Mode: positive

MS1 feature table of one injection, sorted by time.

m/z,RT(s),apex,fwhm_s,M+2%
277.177,1453,4.4e5,44,-
261.017,1453,3.8e5,202,-
385.292,1453,3.6e5,19,-
217.998,1453,3.5e5,98,-
199.975,1453,3.3e5,47,-
207.174,1453,3.0e5,88,-
186.058,1453,2.7e5,44,-
244.227,1453,2.7e5,95,-
199.996,1453,2.3e5,57,-
213.148,1453,1.7e5,47,-
199.169,1456,6.1e5,25,-
255.232,1456,6.0e5,44,-
269.210,1456,4.8e5,22,-
181.014,1456,3.2e5,60,-
230.982,1456,2.4e5,72,-
158.003,1456,2.3e5,60,-
243.120,1456,2.2e5,38,-
141.958,1456,2.2e5,28,-
326.378,1456,2.0e5,35,-
275.123,1456,1.9e5,13,-
217.105,1456,1.8e5,91,-
184.986,1459,1.1e6,38,-
229.180,1459,2.7e5,38,-
267.195,1459,2.5e5,44,-
251.200,1459,2.3e5,123,-
209.981,1459,1.8e5,41,-
235.168,1463,1.2e6,9,-
396.332,1463,1.2e6,13,-
251.185,1463,4.8e5,69,-
201.976,1463,4.5e5,44,-
184.961,1463,2.7e5,91,-
213.983,1463,2.0e5,22,-
181.988,1463,2.0e5,107,-
352.306,1466,1.0e6,9,-
224.186,1466,5.8e5,28,-
247.227,1466,4.9e5,19,-
301.141,1466,4.7e5,16,-
319.284,1466,4.0e5,28,-
313.235,1466,4.0e5,35,-
249.185,1466,3.7e5,41,-
225.987,1466,3.4e5,32,-
156.990,1466,2.3e5,66,-
309.227,1466,2.0e5,32,-
299.081,1466,1.9e5,28,-
245.078,1466,1.8e5,41,-
378.300,1469,7.8e5,13,-
195.993,1469,3.0e5,25,-
243.232,1469,2.9e5,19,-
300.289,1472,1.1e6,16,-
282.910,1472,9.5e5,13,-
199.169,1472,8.2e5,66,-
282.279,1472,6.1e5,38,-
196.017,1472,3.5e5,44,-
258.206,1472,3.4e5,85,-
421.322,1472,2.8e5,16,-
359.240,1472,2.5e5,35,-
141.958,1472,2.1e5,79,-
249.970,1472,2.0e5,88,-
209.661,1472,1.9e5,110,-
231.116,1472,1.8e5,16,-
275.970,1472,1.8e5,28,-
262.987,1475,6.5e5,41,-
255.232,1475,5.9e5,28,-
154.990,1475,5.5e5,28,-
227.200,1475,5.4e5,38,-
269.211,1475,4.8e5,35,-
257.136,1475,4.5e5,95,-
199.029,1475,3.9e5,28,-
200.996,1475,2.9e5,41,-
271.227,1478,6.0e5,19,-
172.977,1478,4.7e5,57,-
224.186,1478,4.6e5,32,-
226.012,1478,4.5e5,32,-
173.030,1478,4.4e5,19,-
317.241,1478,4.2e5,85,-
223.096,1478,3.6e5,63,-
306.264,1478,3.2e5,72,-
238.201,1478,2.4e5,35,-
217.003,1481,6.0e5,35,-
303.884,1481,5.7e5,57,-
211.169,1481,4.6e5,72,-
286.881,1481,4.5e5,82,-
261.017,1481,3.9e5,135,-
243.195,1481,3.3e5,85,-
265.216,1481,2.4e5,79,-
284.222,1481,2.2e5,41,-
273.167,1485,9.0e5,19,-
214.004,1485,7.8e5,41,-
241.216,1485,5.1e5,25,-
279.232,1485,4.8e5,16,-
304.892,1485,4.7e5,60,-
315.178,1485,2.9e5,104,-
203.971,1485,2.7e5,50,-
264.934,1485,2.5e5,76,-
328.285,1485,2.2e5,28,-
197.992,1485,2.1e5,19,-
145.439,1488,1.2e6,22,-
537.340,1488,8.3e5,9,-
444.272,1488,3.6e5,60,-
156.990,1488,2.5e5,54,-
187.959,1488,1.7e5,25,-
186.058,1488,1.6e5,19,-
284.911,1491,6.5e5,22,-
154.990,1491,4.1e5,28,-
241.180,1491,2.9e5,47,-
259.016,1491,2.9e5,63,-
228.007,1491,2.7e5,139,-
209.154,1491,2.7e5,88,-
244.023,1491,2.6e5,50,-
225.091,1491,2.0e5,35,-
271.227,1494,1.0e6,13,-
199.029,1494,9.7e5,16,-
399.251,1494,5.5e5,13,-
253.180,1494,3.1e5,104,-
188.054,1494,2.5e5,41,-
396.332,1494,2.2e5,38,-
243.232,1494,1.9e5,28,-
223.988,1497,5.6e5,50,-
158.961,1497,4.3e5,47,-
228.986,1497,3.9e5,47,-
292.084,1497,3.3e5,57,-
253.216,1497,3.0e5,101,-
225.185,1497,2.1e5,66,-
295.227,1497,2.0e5,76,-
158.003,1497,1.9e5,44,-
139.987,1497,1.8e5,117,-
242.219,1497,1.7e5,44,-
273.167,1500,8.7e5,16,-
251.164,1500,7.0e5,13,-
254.949,1500,6.7e5,54,-
239.225,1500,5.9e5,60,-
317.241,1500,5.2e5,19,-
343.154,1500,4.8e5,19,-
283.263,1500,3.8e5,151,-
273.185,1500,3.0e5,22,-
365.136,1500,2.9e5,25,-
474.229,1500,2.8e5,142,-
202.996,1500,2.5e5,38,-
230.982,1500,2.2e5,50,-
241.002,1500,1.8e5,28,-
285.206,1500,1.5e5,44,-
199.029,1504,1.0e6,22,-
262.987,1504,5.9e5,44,-
245.993,1504,5.3e5,41,-
217.003,1504,4.9e5,35,-
200.996,1504,3.2e5,41,-
181.014,1504,2.8e5,41,-
306.892,1504,2.7e5,28,-
257.967,1504,2.6e5,44,-
295.976,1504,2.4e5,154,-
360.180,1504,2.3e5,19,-
298.238,1504,1.7e5,35,-
186.981,1507,5.6e5,72,-
154.990,1507,4.1e5,41,-
199.975,1507,2.5e5,28,-
258.243,1507,2.4e5,88,-
295.190,1507,2.2e5,16,-
331.916,1507,2.1e5,47,-
243.232,1507,2.0e5,25,-
224.186,1510,8.4e5,69,-
229.141,1510,7.7e5,41,-
271.227,1510,6.6e5,22,-
226.012,1510,4.9e5,35,-
189.980,1510,4.5e5,66,-
267.247,1510,4.1e5,72,-
158.961,1510,3.9e5,38,-
314.269,1510,2.6e5,54,-
156.990,1510,2.4e5,41,-
323.142,1510,2.4e5,25,-
258.206,1510,2.3e5,35,-
311.886,1510,2.1e5,50,-
284.911,1513,7.6e5,38,-
309.131,1513,4.8e5,82,-
441.235,1513,4.4e5,35,-
251.200,1513,3.2e5,38,-
355.288,1513,3.0e5,139,-
304.175,1513,2.8e5,82,-
338.342,1513,2.6e5,25,-
203.971,1513,2.4e5,19,-
328.285,1513,2.4e5,22,-
257.211,1513,2.0e5,66,-
145.438,1516,9.6e5,16,-
241.216,1516,9.0e5,28,-
237.185,1516,6.2e5,35,-
196.017,1516,4.2e5,63,-
298.274,1516,4.0e5,28,-
297.242,1516,3.9e5,76,-
225.987,1516,3.6e5,41,-
306.892,1516,3.4e5,107,-
325.937,1516,3.3e5,91,-
434.275,1516,2.9e5,60,-
264.004,1516,2.8e5,63,-
199.997,1516,2.6e5,69,-
257.247,1516,2.4e5,47,-
271.152,1516,1.9e5,60,-
184.986,1519,1.1e6,76,-
207.159,1519,7.3e5,117,-
213.185,1519,7.1e5,28,-
223.988,1519,6.8e5,16,-
349.179,1519,6.5e5,110,-
